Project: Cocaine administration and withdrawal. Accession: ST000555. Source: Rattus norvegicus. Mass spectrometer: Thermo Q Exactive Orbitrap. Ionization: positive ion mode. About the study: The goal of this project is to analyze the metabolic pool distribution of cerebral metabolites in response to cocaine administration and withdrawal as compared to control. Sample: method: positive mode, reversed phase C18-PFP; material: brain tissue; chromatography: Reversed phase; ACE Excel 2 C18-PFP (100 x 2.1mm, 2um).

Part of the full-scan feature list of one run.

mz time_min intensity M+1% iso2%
150.9 1.37 1.9e5 - -
238.1 1.37 8.7e5 12 -
145.1 1.38 7.7e5 - -
181.2 1.38 1.6e5 - -
386.0 1.39 2.4e5 25 -
346.0 1.40 1.8e5 21 -
312.7 1.43 2.5e5 - -
268.2 1.43 1.6e5 - -
468.4 1.44 2.8e5 - -
424.0 1.44 1.9e5 14 -
538.0 1.45 3.3e5 24 -
252.2 1.45 1.9e5 14 -
132.1 1.46 2.6e7 6 1
262.8 1.46 1.1e6 11 -
276.0 1.46 3.8e5 12 -
86.2 1.46 3.0e5 7 -
262.0 1.46 1.5e5 - -
284.1 1.48 1.5e6 12 2
551.8 1.48 1.1e6 24 4
536.8 1.49 3.7e6 21 5
269.0 1.49 3.3e6 12 2
551.1 1.49 1.7e5 - -
804.4 1.49 1.6e5 27 -
402.8 1.49 1.5e6 18 4
279.0 1.49 1.5e5 - -
135.2 1.50 2.8e7 7 1
399.8 1.50 6.1e5 18 -
402.0 1.50 3.3e5 - -
89.2 1.50 2.2e5 - -
265.9 1.51 9.9e5 12 -
132.2 1.51 2.2e7 7 -
262.8 1.51 5.8e5 17 -
86.2 1.51 1.5e5 - -
159.1 1.55 3.5e5 11 -
145.2 1.57 4.1e5 - -
126.1 1.57 3.4e5 16 -
194.1 1.58 2.5e5 - -
212.0 1.58 1.9e5 18 -
294.1 1.59 3.2e6 14 3
180.1 1.59 5.7e5 - -
371.1 1.61 4.7e5 21 7
288.1 1.61 3.3e5 20 -
285.0 1.62 3.2e5 13 -
183.1 1.64 2.5e5 15 -
198.1 1.66 3.1e5 19 -
285.1 1.67 2.6e5 13 -
209.1 1.73 7.4e6 11 1
416.7 1.73 2.7e5 25 -
298.0 1.73 2.1e5 18 -
243.4 1.73 1.7e5 - -
290.1 1.80 1.5e5 20 -
413.9 1.83 2.0e5 20 -
239.1 1.83 1.6e5 17 -
360.1 1.84 2.7e5 26 -
174.1 1.84 2.1e7 8 1
347.0 1.84 7.2e5 17 4
346.2 1.84 2.2e5 - -
247.1 1.86 2.4e5 18 -
338.9 1.86 2.4e5 20 -
330.3 1.86 1.8e5 - -
166.1 1.87 2.5e7 9 1
330.8 1.87 1.1e6 16 -
120.2 1.87 2.3e5 14 -
198.1 1.88 3.4e6 11 2
328.1 1.91 1.9e6 17 -
360.2 1.92 2.9e5 23 -
428.7 1.94 2.4e5 - -
520.0 1.95 8.2e5 24 5
196.1 1.96 3.5e5 - -
269.1 1.96 1.1e6 13 6
150.1 1.97 1.9e5 - -
249.3 1.99 6.4e5 18 -
220.1 2.01 4.4e6 10 2
438.7 2.01 2.4e5 20 -
460.9 2.01 2.0e5 19 21
594.1 2.01 2.0e5 24 -
384.1 2.01 2.5e5 20 -
358.0 2.04 1.7e6 23 4
374.9 2.04 1.3e6 18 4
714.9 2.04 5.5e5 41 10
374.2 2.04 2.9e5 - -
473.4 2.04 2.6e5 - -
357.4 2.04 1.5e5 - -
342.0 2.05 2.0e5 24 -
316.3 2.05 1.6e5 26 -
189.1 2.07 2.3e5 17 -
418.0 2.07 1.6e5 42 -
469.4 2.12 1.2e6 - -
625.6 2.12 7.5e5 - -
375.7 2.12 4.1e5 - -
403.2 2.12 2.0e5 26 11
357.9 2.12 2.0e5 29 -
162.1 2.13 2.8e5 - -
316.1 2.15 1.8e5 21 -
367.1 2.18 9.1e5 21 4
210.1 2.20 1.5e7 12 2
196.2 2.20 9.1e5 12 -
419.0 2.20 7.9e5 28 8
404.9 2.20 4.1e5 26 6
413.9 2.20 5.7e5 22 -
399.9 2.21 2.1e5 22 -
413.1 2.21 1.5e5 - -
205.1 2.22 2.7e7 12 1
408.9 2.22 2.3e6 23 4
188.2 2.22 3.7e5 11 -
301.3 2.22 4.4e5 24 -
408.3 2.22 3.5e5 - -
288.2 2.23 2.6e5 16 -
471.9 2.23 2.2e5 - -
431.3 2.27 1.8e5 - -
494.9 2.28 1.9e5 10 -
465.0 2.28 7.2e5 - -
696.7 2.28 3.8e5 23 -
301.3 2.31 1.1e6 20 3
459.6 2.31 1.9e5 - -
253.3 2.33 1.5e5 - -
507.9 2.35 1.9e5 - -
130.2 2.35 3.1e6 10 -
114.2 2.44 3.9e5 11 -
300.1 2.45 3.1e5 - -
596.3 2.47 4.2e5 - -
794.4 2.47 2.3e5 56 -
477.2 2.47 2.2e5 - -
227.2 2.47 2.5e5 - -
359.4 2.48 1.7e5 - -
95.9 2.49 1.7e5 - -
435.8 2.50 2.5e5 - -
653.1 2.51 2.1e5 19 11
469.6 2.51 1.1e6 - -
703.6 2.51 7.6e5 17 3
197.1 2.52 6.5e5 - -
198.1 2.52 2.3e5 - -
416.1 2.54 1.4e6 24 6
169.2 2.54 7.8e6 - -
186.1 2.54 2.2e6 - -
170.2 2.54 2.0e6 13 -
187.0 2.54 6.0e5 16 -
336.7 2.54 4.3e5 - -
337.9 2.54 2.1e5 29 -
191.2 2.54 2.0e5 - -
168.3 2.55 1.4e6 - -
352.8 2.55 9.7e5 28 5
351.8 2.55 3.0e5 - -
573.9 2.55 2.3e5 - -
574.9 2.55 1.9e5 43 -
185.1 2.56 7.5e6 - -
368.8 2.56 3.1e6 17 3
201.9 2.56 1.1e6 12 -
368.0 2.56 6.3e5 - -
390.9 2.56 2.9e5 22 15
385.8 2.56 1.9e5 18 -
190.1 2.57 6.9e5 - -
201.3 2.57 3.0e5 - -
261.2 2.57 2.0e5 15 -
207.1 2.57 1.8e5 - -
150.2 2.60 2.1e5 - -
481.1 2.60 1.7e5 20 -
401.8 2.63 8.8e5 16 -
357.0 2.63 4.4e5 25 -
567.1 2.63 2.7e5 - -
194.1 2.63 1.8e5 - -
344.2 2.64 4.3e5 16 3
725.0 2.65 2.0e5 - -
235.2 2.65 1.2e6 18 2
569.0 2.65 4.6e5 12 5
580.3 2.65 2.5e5 21 -
784.7 2.67 1.5e5 - -
268.0 2.67 2.7e5 18 9
251.1 2.67 2.3e5 16 -
488.7 2.69 1.5e5 - -
563.9 2.69 2.3e5 - -
302.2 2.70 3.0e5 15 -
751.6 2.70 1.6e5 - -
362.0 2.71 4.2e6 18 -
364.0 2.71 1.6e6 16 5
200.1 2.71 4.4e7 9 -
202.1 2.71 1.3e7 10 1
398.8 2.71 1.1e6 36 -
400.8 2.71 7.3e5 32 12
398.1 2.71 3.4e5 - -
154.2 2.71 2.0e5 - -
343.7 2.71 1.7e5 - -
698.7 2.73 1.5e5 58 -
874.8 2.74 8.9e5 - -
559.5 2.74 3.0e5 12 -
699.1 2.74 2.4e5 - -
875.4 2.75 5.9e5 - -
656.0 2.75 2.0e5 - -
837.1 2.75 1.5e5 - -
656.6 2.75 3.1e6 - -
525.5 2.75 1.4e6 - -
503.0 2.76 5.0e5 - -
670.0 2.76 3.7e5 - -
245.2 2.77 2.0e5 19 11
539.2 2.77 4.5e5 27 7
495.7 2.77 1.7e5 - -
550.4 2.79 2.8e5 - -
740.0 2.80 1.0e6 - -
388.2 2.80 5.2e5 16 -
986.0 2.80 4.8e5 - -
